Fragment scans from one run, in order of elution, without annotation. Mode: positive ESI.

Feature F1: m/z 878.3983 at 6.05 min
308.1257 <1000>, 309.1290 <198>,
310.1327 <23>, 326.1367 <134>,
327.1399 <27>, 593.2612 <22>

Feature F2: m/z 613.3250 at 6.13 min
137.0589 <1000>, 138.0623 <93>,
170.1535 <23>, 182.1534 <61>,
306.2070 <169>, 308.1255 <351>,
309.1300 <86>, 328.1876 <110>,
329.1942 <20>

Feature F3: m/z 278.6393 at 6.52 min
104.1064 <568>, 125.0000 <306>,
149.0116 <219>, 172.9505 <177>,
180.9561 <252>, 184.0724 <1000>,
189.0535 <454>, 190.9631 <206>,
198.9701 <206>, 216.9761 <284>

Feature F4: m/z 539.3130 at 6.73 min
104.1057 <118>, 146.9812 <1000>,
164.9931 <61>, 184.0744 <122>,
240.1019 <93>, 337.2736 <796>,
338.2785 <149>, 359.2599 <66>,
483.2484 <533>, 484.2545 <121>

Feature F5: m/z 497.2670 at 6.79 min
184.0674 <70>, 195.0053 <136>,
337.2068 <55>, 337.2729 <255>,
377.2660 <125>, 439.2295 <143>,
457.2321 <1000>, 458.2383 <111>,
473.1950 <427>, 474.1960 <76>

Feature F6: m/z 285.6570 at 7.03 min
104.1068 <413>, 130.9997 <281>,
149.0099 <241>, 180.9573 <401>,
184.0721 <1000>, 190.9624 <341>,
198.9684 <328>, 201.0534 <265>,
216.9787 <547>, 228.9792 <244>

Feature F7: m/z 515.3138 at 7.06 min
104.1058 <393>, 146.9788 <127>,
184.0734 <151>, 313.2741 <293>,
335.1897 <151>, 353.1969 <80>,
459.2478 <1000>, 460.2506 <123>,
478.3302 <80>, 513.3527 <53>

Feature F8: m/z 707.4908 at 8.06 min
133.0864 <41>, 177.1113 <22>,
184.0728 <34>, 707.4922 <1000>

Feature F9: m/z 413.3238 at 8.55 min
321.2078 <28>, 339.2233 <135>,
357.2312 <33>, 413.3242 <1000>

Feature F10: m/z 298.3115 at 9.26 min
116.1085 <39>, 172.1699 <38>,
238.2499 <30>, 256.2653 <351>,
257.2652 <70>, 280.3019 <29>,
298.3115 <1000>

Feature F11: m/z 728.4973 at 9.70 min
184.0733 <504>, 337.2768 <48>,
389.2473 <57>, 591.5776 <56>,
728.4998 <1000>

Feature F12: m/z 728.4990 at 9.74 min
184.0733 <498>, 337.2744 <47>,
728.4968 <1000>

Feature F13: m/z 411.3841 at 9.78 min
67.0540 <43>, 109.0640 <57>,
109.1001 <1000>, 110.1048 <109>,
127.1128 <45>, 184.0750 <151>,
264.2711 <185>, 265.2701 <81>

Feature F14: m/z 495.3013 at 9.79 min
184.0742 <9>, 270.3185 <14>,
271.3230 <7>, 363.2163 <7>,
495.3000 <1000>

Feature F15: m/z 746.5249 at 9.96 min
184.0733 <1000>, 185.0748 <82>,
341.3094 <87>, 447.2976 <89>,
602.5257 <71>, 603.5367 <886>,
604.5370 <344>, 605.5508 <870>,
606.5532 <466>, 607.5649 <106>

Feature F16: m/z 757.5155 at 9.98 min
184.0736 <1000>, 185.0763 <42>,
757.5134 <114>

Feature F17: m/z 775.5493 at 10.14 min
117.0927 <217>, 175.1348 <102>,
184.0729 <1000>, 389.2549 <109>,
447.2931 <78>, 563.3807 <89>,
621.4139 <129>, 633.5820 <131>,
679.4594 <98>, 773.6618 <203>

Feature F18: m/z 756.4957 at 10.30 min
124.9991 <21>, 184.0732 <1000>,
649.4234 <27>, 756.4939 <396>

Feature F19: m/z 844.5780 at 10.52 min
184.0753 <65>, 186.1253 <54>,
447.2955 <46>, 505.3350 <32>,
563.3792 <43>, 621.4271 <34>,
679.4623 <35>, 680.4702 <22>,
795.5298 <24>, 844.5823 <1000>

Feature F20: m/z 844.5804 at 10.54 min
117.0900 <31>, 157.1059 <27>,
184.0734 <61>, 233.1757 <27>,
389.2507 <47>, 505.3392 <46>,
679.4565 <31>, 737.5024 <47>,
795.5464 <28>, 844.5827 <1000>

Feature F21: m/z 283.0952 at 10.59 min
115.0542 <146>, 115.9635 <131>,
116.9715 <95>, 135.0428 <221>,
143.0500 <165>, 171.0427 <149>,
201.0554 <1000>, 228.8957 <284>,
233.9011 <110>, 251.9101 <114>

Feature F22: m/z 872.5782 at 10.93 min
87.0443 <35>, 475.2834 <35>,
533.3294 <73>, 591.3702 <43>,
649.4136 <64>, 707.4434 <30>,
708.4637 <27>, 765.4913 <28>,
870.5947 <34>, 872.5798 <1000>

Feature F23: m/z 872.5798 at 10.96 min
87.0455 <50>, 417.2449 <46>,
533.3218 <42>, 577.5200 <47>,
591.3700 <51>, 649.4107 <43>,
707.4566 <69>, 708.4712 <41>,
870.0953 <39>, 872.5769 <1000>

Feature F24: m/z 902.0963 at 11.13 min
417.2492 <50>, 475.2910 <54>,
533.3334 <50>, 577.5181 <50>,
601.5200 <52>, 603.5287 <60>,
823.5490 <52>, 898.7529 <53>,
899.7387 <45>, 902.1016 <1000>

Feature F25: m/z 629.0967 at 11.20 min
313.2006 <49>, 380.2498 <35>,
389.2509 <56>, 438.2909 <35>,
447.2916 <56>, 629.0931 <1000>

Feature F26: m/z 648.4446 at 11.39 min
175.1356 <50>, 505.3429 <50>,
648.4392 <1000>

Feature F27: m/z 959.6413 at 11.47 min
99.0808 <71>, 117.0914 <54>,
200.1212 <78>, 389.2475 <73>,
475.2898 <56>, 533.3242 <87>,
563.3806 <90>, 591.3525 <55>,
957.1575 <93>, 959.6369 <1000>

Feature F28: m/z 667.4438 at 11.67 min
447.2918 <71>, 496.3230 <64>,
563.3788 <54>, 667.4496 <1000>

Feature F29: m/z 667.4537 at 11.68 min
417.2496 <83>, 447.2854 <68>,
467.3095 <87>, 475.2818 <58>,
649.4099 <105>, 667.4539 <1000>

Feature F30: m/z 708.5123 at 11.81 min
439.2044 <111>, 495.2657 <672>,
496.2703 <240>, 551.3299 <901>,
552.3315 <301>, 607.3910 <1000>,
608.3931 <443>, 609.3991 <74>,
663.4540 <878>, 664.4579 <352>

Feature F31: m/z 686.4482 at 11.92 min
380.2486 <70>, 447.2927 <92>,
679.4548 <60>, 686.4531 <1000>

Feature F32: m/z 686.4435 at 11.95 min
563.3778 <97>, 686.4450 <1000>

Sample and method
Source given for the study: food metagenome
Instrument: maXis
Preparation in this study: Standard ethanol extraction of food; C18 reversed-phase UHPLC, Bruker maXis Impact, positive polarity LC-MS/MS.
Study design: Untargeted LC-MS/MS metabolomics of a plate of diverse complex food samples from the Global FoodOmics project. Each run is a different food item extracted with ethanol; no treatment comparison is designed.
Sample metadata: method: C18 RP-UHPLC, positive polarity, maXis Impact; food item: bell pepper stuffing; material: food; extract: ethanol
Project: GFOP - Food - Plate9 complex
